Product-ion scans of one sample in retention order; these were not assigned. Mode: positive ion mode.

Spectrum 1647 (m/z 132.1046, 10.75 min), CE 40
```
ion 55.9109: 5
ion 90.0555: 100
ion 95.0849: 6
```

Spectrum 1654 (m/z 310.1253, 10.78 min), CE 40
```
ion 54.0304: 13
ion 80.0221: 15
ion 85.0423: 24
ion 95.8654: 15
ion 133.8449: 16
ion 148.0727: 27
ion 149.0772: 24
ion 157.0843: 15
ion 217.1437: 100
ion 270.9153: 15
```

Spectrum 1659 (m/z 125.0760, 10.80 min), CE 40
```
ion 60.0572: 84
ion 78.0677: 100
ion 107.0658: 22
ion 125.0757: 5
```

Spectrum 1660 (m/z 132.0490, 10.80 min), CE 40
```
ion 90.0554: 100
```

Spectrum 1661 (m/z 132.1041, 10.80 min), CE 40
```
ion 78.1156: 4
ion 90.0554: 100
```

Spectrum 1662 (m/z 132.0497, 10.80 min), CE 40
```
ion 90.0554: 100
```

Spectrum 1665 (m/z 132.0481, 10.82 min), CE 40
```
ion 87.0560: 4
ion 90.0555: 100
```

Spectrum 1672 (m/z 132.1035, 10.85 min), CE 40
```
ion 78.2673: 6
ion 78.8849: 5
ion 90.0555: 100
```

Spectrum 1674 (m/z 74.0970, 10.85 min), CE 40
```
ion 56.0502: 100
ion 57.0342: 49
ion 74.0970: 44
```

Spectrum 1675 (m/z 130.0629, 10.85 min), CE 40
```
ion 84.0580: 100
ion 130.0629: 25
```

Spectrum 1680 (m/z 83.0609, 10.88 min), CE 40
```
ion 56.0506: 100
```

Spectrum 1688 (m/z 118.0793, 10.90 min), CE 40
```
ion 60.0571: 18
ion 72.0815: 19
ion 89.0683: 53
ion 100.0559: 35
ion 118.0793: 100
```

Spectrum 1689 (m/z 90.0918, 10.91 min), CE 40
```
ion 69.0988: 7
ion 70.0661: 9
ion 72.0814: 100
ion 90.0918: 52
```

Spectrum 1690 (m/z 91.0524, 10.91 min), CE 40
```
ion 53.2376: 28
ion 56.5498: 28
ion 79.7276: 32
ion 87.4110: 27
ion 91.0522: 100
```

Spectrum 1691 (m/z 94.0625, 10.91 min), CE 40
```
ion 51.0308: 96
ion 60.1043: 100
```

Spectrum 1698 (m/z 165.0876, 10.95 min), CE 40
```
ion 60.0572: 5
ion 88.0606: 5
ion 89.0684: 16
ion 100.0560: 12
ion 102.0716: 6
ion 118.0793: 100
ion 165.0879: 32
```

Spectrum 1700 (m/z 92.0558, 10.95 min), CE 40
```
ion 51.0726: 100
ion 62.6581: 94
```

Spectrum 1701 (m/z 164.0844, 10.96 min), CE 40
```
ion 117.0744: 100
ion 117.0829: 74
ion 118.0793: 33
ion 164.0853: 63
```

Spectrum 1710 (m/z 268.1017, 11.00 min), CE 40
```
ion 85.8504: 23
ion 100.5317: 23
ion 163.7659: 21
ion 167.9557: 23
ion 219.6033: 100
```

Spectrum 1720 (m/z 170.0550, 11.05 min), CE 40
```
ion 57.9897: 68
ion 134.1168: 66
ion 152.0456: 100
```

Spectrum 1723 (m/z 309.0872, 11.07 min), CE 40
```
ion 58.9957: 33
ion 76.0221: 100
ion 85.0419: 29
ion 107.0063: 4
ion 116.0167: 7
ion 125.0560: 5
ion 131.0472: 13
ion 144.0109: 10
ion 162.0217: 45
ion 179.0484: 83
ion 180.0464: 9
ion 217.1863: 27
ion 217.2124: 10
ion 234.0562: 23
ion 245.0581: 7
ion 309.0887: 47
```

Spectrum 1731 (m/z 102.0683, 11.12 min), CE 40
```
ion 57.0472: 42
ion 85.0419: 100
```

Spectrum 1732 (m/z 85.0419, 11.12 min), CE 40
```
ion 57.0472: 65
ion 85.0419: 100
```

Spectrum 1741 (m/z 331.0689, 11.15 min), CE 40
```
ion 54.0457: 48
ion 86.9269: 60
ion 211.0038: 61
ion 279.2514: 76
ion 331.0691: 100
```

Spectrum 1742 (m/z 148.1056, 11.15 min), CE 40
```
ion 85.0419: 100
ion 102.0682: 8
ion 130.0500: 11
ion 131.0471: 71
```

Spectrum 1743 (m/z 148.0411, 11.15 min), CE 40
```
ion 57.0472: 10
ion 85.0420: 100
ion 130.0499: 8
ion 131.0469: 44
```

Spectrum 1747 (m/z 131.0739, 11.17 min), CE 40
```
ion 57.0473: 9
ion 85.0420: 100
```

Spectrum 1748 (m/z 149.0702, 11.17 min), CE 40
```
ion 57.0471: 5
ion 58.0504: 8
ion 59.0109: 4
ion 85.0420: 46
ion 86.0453: 100
ion 123.8981: 4
ion 131.0542: 8
ion 132.0502: 71
```

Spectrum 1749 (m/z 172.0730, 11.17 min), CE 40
```
ion 57.0473: 7
ion 85.0420: 85
ion 131.0469: 100
```

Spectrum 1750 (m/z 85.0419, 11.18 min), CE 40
```
ion 57.0475: 22
ion 57.1503: 21
ion 58.0506: 100
ion 60.1349: 18
```

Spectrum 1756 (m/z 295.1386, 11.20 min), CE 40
```
ion 148.0731: 50
ion 157.0811: 48
ion 220.1605: 100
ion 220.1850: 76
```

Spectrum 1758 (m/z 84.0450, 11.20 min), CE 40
```
ion 50.5148: 31
ion 55.0607: 31
ion 56.0500: 66
ion 61.6588: 33
ion 68.4309: 32
ion 84.0446: 100
```

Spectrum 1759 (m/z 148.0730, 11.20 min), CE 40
```
ion 57.0474: 7
ion 58.0507: 10
ion 85.0421: 46
ion 86.0452: 100
ion 132.0501: 74
```

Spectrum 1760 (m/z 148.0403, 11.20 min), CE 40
```
ion 57.0472: 8
ion 85.0419: 100
ion 102.0682: 4
ion 130.0497: 9
ion 131.0469: 47
```

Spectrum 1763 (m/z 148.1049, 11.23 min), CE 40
```
ion 57.0470: 13
ion 61.9282: 8
ion 85.0420: 100
ion 118.8922: 9
ion 121.9035: 8
ion 131.0470: 40
ion 137.8233: 9
```

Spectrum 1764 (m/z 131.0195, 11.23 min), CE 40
```
ion 57.0472: 7
ion 85.0419: 100
```

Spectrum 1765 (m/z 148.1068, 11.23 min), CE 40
```
ion 57.0472: 8
ion 85.0419: 100
ion 102.0683: 5
ion 130.0499: 9
ion 131.0468: 50
```

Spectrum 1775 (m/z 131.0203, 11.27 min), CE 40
```
ion 57.0472: 9
ion 85.0420: 100
```

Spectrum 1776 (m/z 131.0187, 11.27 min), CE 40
```
ion 57.0472: 9
ion 85.0420: 100
```

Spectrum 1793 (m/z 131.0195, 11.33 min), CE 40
```
ion 57.0472: 8
ion 85.0420: 100
```

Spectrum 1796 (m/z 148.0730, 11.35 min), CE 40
```
ion 58.0506: 14
ion 84.0448: 11
ion 85.0416: 37
ion 86.0454: 100
ion 104.0557: 22
ion 114.8394: 7
ion 121.1424: 7
ion 132.0497: 38
ion 133.0507: 15
```

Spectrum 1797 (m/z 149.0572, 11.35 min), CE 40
```
ion 85.0420: 100
ion 103.0521: 11
ion 131.0469: 13
ion 132.1613: 11
```

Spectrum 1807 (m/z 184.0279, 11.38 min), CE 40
```
ion 60.0815: 23
ion 71.0736: 25
ion 86.0970: 100
ion 98.9846: 40
ion 124.9999: 52
```

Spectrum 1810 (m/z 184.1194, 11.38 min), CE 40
```
ion 60.0815: 21
ion 71.0735: 13
ion 86.0970: 100
ion 98.9846: 18
ion 124.9999: 52
```

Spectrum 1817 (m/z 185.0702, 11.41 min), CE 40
```
ion 60.0815: 11
ion 61.0848: 13
ion 72.0770: 19
ion 87.1002: 100
ion 98.9847: 47
ion 105.1108: 5
ion 124.9999: 42
ion 126.0031: 22
```

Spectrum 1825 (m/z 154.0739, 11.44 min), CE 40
```
ion 60.0575: 11
ion 89.0554: 100
ion 107.0658: 25
ion 115.8750: 6
ion 136.0638: 26
ion 154.0736: 9
```

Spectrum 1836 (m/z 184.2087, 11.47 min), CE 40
```
ion 66.0684: 74
ion 75.8774: 64
ion 86.0965: 79
ion 133.8435: 64
ion 139.1664: 58
ion 157.0786: 100
```

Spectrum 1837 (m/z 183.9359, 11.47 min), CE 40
```
ion 60.0815: 26
ion 71.0736: 29
ion 86.0969: 100
ion 98.9846: 47
ion 124.9999: 54
```

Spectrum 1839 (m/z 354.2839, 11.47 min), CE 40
```
ion 84.8782: 65
ion 103.0757: 59
ion 157.0801: 64
ion 186.9394: 100
ion 226.1945: 63
```

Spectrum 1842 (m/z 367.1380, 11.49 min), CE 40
```
ion 133.8458: 92
ion 148.0123: 90
ion 172.9038: 91
ion 173.8626: 100
ion 247.8258: 86
```

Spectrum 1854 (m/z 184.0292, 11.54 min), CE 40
```
ion 60.0815: 27
ion 71.0736: 26
ion 86.0970: 100
ion 98.9846: 45
ion 124.9999: 53
```

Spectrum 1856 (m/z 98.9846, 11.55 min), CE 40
```
ion 57.6362: 67
ion 58.7461: 73
ion 59.1510: 77
ion 69.8115: 100
```

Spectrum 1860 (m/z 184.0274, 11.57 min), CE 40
```
ion 56.0502: 5
ion 60.0815: 25
ion 71.0736: 27
ion 86.0970: 100
ion 98.9845: 46
ion 124.9999: 50
```

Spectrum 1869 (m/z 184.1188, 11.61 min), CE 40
```
ion 51.0422: 7
ion 60.0815: 29
ion 68.9594: 7
ion 71.0734: 27
ion 86.0971: 100
ion 98.9846: 48
ion 125.0000: 68
```

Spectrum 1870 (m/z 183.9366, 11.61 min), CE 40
```
ion 60.0815: 25
ion 71.0736: 23
ion 86.0970: 100
ion 98.9846: 41
ion 124.9999: 54
```

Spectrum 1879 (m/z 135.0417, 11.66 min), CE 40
```
ion 62.7691: 16
ion 75.0214: 100
ion 85.3784: 18
ion 89.0369: 62
```

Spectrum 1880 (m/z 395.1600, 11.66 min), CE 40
```
ion 86.0968: 18
ion 86.8635: 5
ion 92.9833: 5
ion 98.9842: 12
ion 124.9996: 15
ion 133.8468: 7
ion 184.0733: 100
ion 226.1949: 5
ion 279.2538: 9
ion 395.1604: 63
```

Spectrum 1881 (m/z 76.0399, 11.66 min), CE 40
```
ion 71.2913: 12
ion 76.0399: 100
```

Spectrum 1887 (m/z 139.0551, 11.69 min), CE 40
```
ion 77.0280: 86
ion 81.7765: 77
ion 104.9948: 75
ion 115.4077: 85
ion 133.8446: 100
```

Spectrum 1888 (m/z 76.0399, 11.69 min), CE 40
```
ion 50.6947: 84
ion 52.7168: 82
ion 57.4603: 100
```

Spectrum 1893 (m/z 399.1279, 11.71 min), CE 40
```
ion 144.8793: 34
ion 184.0740: 61
ion 196.9236: 34
ion 221.0419: 100
ion 221.0659: 65
ion 291.9305: 40
```

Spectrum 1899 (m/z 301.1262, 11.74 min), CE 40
```
ion 73.9454: 8
ion 86.0970: 16
ion 98.9846: 10
ion 184.0733: 100
ion 186.9399: 12
ion 220.9824: 18
ion 279.2467: 12
```

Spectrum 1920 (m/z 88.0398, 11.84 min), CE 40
```
ion 67.0063: 7
ion 70.0294: 22
ion 70.0656: 8
ion 88.0398: 100
```

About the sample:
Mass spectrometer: Thermo Q Exactive Orbitrap
Preparation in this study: DMEM plus 10% FBS, with or without 0.2 mM hydrogen peroxide for 30 min, frozen, extracted with methanol plus amino acid internal standards, dried, reconstituted. ZIC-pHILIC column, Q Exactive Orbitrap.
Treatment: untreated
Material: DMEM with 10% fetal bovine serum
Run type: medium control
Sample: chromatography: HILIC; SeQuant ZIC-pHILIC 5um polymer, 150x2.1mm; group: NT
Project: Identifying a tryptophan derivative in hydrogen peroxide-treated cell culture medium
